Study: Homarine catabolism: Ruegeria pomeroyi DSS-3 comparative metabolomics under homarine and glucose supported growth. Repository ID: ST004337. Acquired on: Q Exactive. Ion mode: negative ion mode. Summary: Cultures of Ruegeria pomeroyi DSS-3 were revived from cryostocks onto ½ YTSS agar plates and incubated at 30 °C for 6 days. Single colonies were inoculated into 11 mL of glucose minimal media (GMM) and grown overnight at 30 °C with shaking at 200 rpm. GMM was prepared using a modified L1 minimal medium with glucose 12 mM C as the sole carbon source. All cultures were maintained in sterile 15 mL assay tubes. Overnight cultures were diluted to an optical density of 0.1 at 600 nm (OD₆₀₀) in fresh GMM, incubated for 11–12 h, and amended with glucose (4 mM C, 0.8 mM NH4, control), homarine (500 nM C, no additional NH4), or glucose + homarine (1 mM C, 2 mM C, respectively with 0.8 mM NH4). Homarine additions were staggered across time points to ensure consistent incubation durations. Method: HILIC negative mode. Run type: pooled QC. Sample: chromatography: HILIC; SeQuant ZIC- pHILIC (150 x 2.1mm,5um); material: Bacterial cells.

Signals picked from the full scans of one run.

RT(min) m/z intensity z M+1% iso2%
0.08 101.0596 2.6e5 - - -
0.08 112.0140 2.5e5 - - -
0.08 85.0283 2.4e5 - - -
0.08 87.0439 2.2e5 - - -
0.08 148.0148 1.8e5 - - -
0.08 89.0232 1.6e5 - - -
0.08 152.0343 1.1e5 - - -
0.08 129.0182 1.1e5 - - -
0.08 101.9820 8.9e4 - - -
0.08 123.0077 8.4e4 - - -
0.10 127.0389 3.1e4 - - -
0.13 325.1843 2.6e5 - - -
0.13 88.0392 2.5e5 - - -
0.13 115.0024 1.7e5 - - -
0.13 121.0284 1.6e5 - - -
0.13 61.0358 1.2e5 - - -
0.13 171.1018 6.7e4 - - -
0.15 329.2697 2.8e5 - - -
0.15 312.2991 2.5e5 - - -
0.15 123.0552 2.5e5 - - -
0.15 133.0509 2.4e5 - - -
0.15 131.0352 2.3e5 - - -
0.15 101.0232 2.1e5 - - -
0.15 122.0348 1.9e5 - - -
0.15 115.0389 1.7e5 - - -
0.15 96.0555 1.6e5 - - -
0.15 301.2383 1.4e5 - - -
0.15 195.9053 1.1e5 - - -
0.15 128.0090 8.6e4 - - -
0.15 61.0145 8.2e4 - - -
0.15 129.0546 7.8e4 - - -
0.15 115.0501 7.2e4 - - -
0.16 111.0188 1.7e5 - - -
0.16 177.0774 1.4e5 - - -
0.16 336.3273 1.3e5 - - -
0.16 198.0779 1.1e5 - - -
0.16 144.0557 1.1e5 - - -
0.16 93.0082 1.1e5 - - -
0.16 169.0974 8.1e4 - - -
0.16 162.0776 7.5e4 - - -
0.16 165.0773 6.8e4 - - -
0.16 98.0348 6.7e4 - - -
0.16 157.0861 6.5e4 - - -
0.16 178.9022 5.6e4 - - -
0.16 272.8834 5.6e4 - - -
0.18 117.0181 2.5e5 - - -
0.18 157.1225 1.7e5 - - -
0.18 102.0548 1.3e5 - - -
0.18 61.0167 9.7e4 - - -
0.18 292.1920 8.5e4 - - -
0.18 166.0499 8.4e4 - - -
0.18 157.0113 7.1e4 - - -
0.18 143.0703 6.7e4 - - -
0.20 61.1148 2.1e5 - - -
0.20 73.0283 1.8e5 - - -
0.20 314.2465 1.6e5 - - -
0.20 146.9650 1.4e5 - - -
0.20 92.0493 8.5e4 - - -
0.20 173.0458 8.4e4 - - -
0.20 134.0461 7.8e4 - - -
0.22 66.0085 2.4e5 - - -
0.23 250.1448 5.5e4 - - -
0.25 95.9749 6.3e4 - - -
0.26 188.9387 5.3e4 - - -
0.28 80.9155 3.8e4 - - -
0.31 135.9700 3.6e4 - - -
0.31 269.2127 3.6e4 - - -
0.33 96.9762 8.5e4 - - -
0.33 84.9894 3.4e4 - - -
0.33 117.0909 3.0e4 - - -
0.34 227.4728 4.7e4 - - -
0.34 114.9350 4.0e4 - - -
0.36 271.2280 3.5e4 - - -
0.39 157.0510 1.9e5 - - -
0.39 159.0667 1.4e5 - - -
0.39 189.0775 8.8e4 - - -
0.39 123.0188 5.8e4 - - -
0.39 185.0820 5.8e4 - - -
0.39 151.0616 3.2e4 - - -
0.41 187.0616 5.5e4 - - -
0.41 139.0503 4.6e4 - - -
0.41 139.9745 3.6e4 - - -
0.41 178.9022 3.2e4 - - -
0.43 227.4660 4.1e4 - - -
0.44 68.9945 5.6e4 - - -
0.44 157.0112 4.1e4 - - -
0.44 157.0861 4.1e4 - - -
0.46 61.0262 4.8e4 - - -
0.46 160.0620 4.2e4 - - -
0.46 339.1998 3.7e4 - - -
0.48 61.0164 7.9e4 - - -
0.49 100.9449 1.6e5 - - -
0.49 150.0300 4.5e4 - - -
0.53 184.0620 4.1e4 - - -
0.53 135.0302 4.1e4 - - -
0.54 61.0359 8.3e4 - - -
0.54 61.0267 4.1e4 - - -
0.54 170.9961 3.6e4 - - -
0.56 148.0619 3.4e4 - - -
0.58 204.9127 4.5e4 - - -
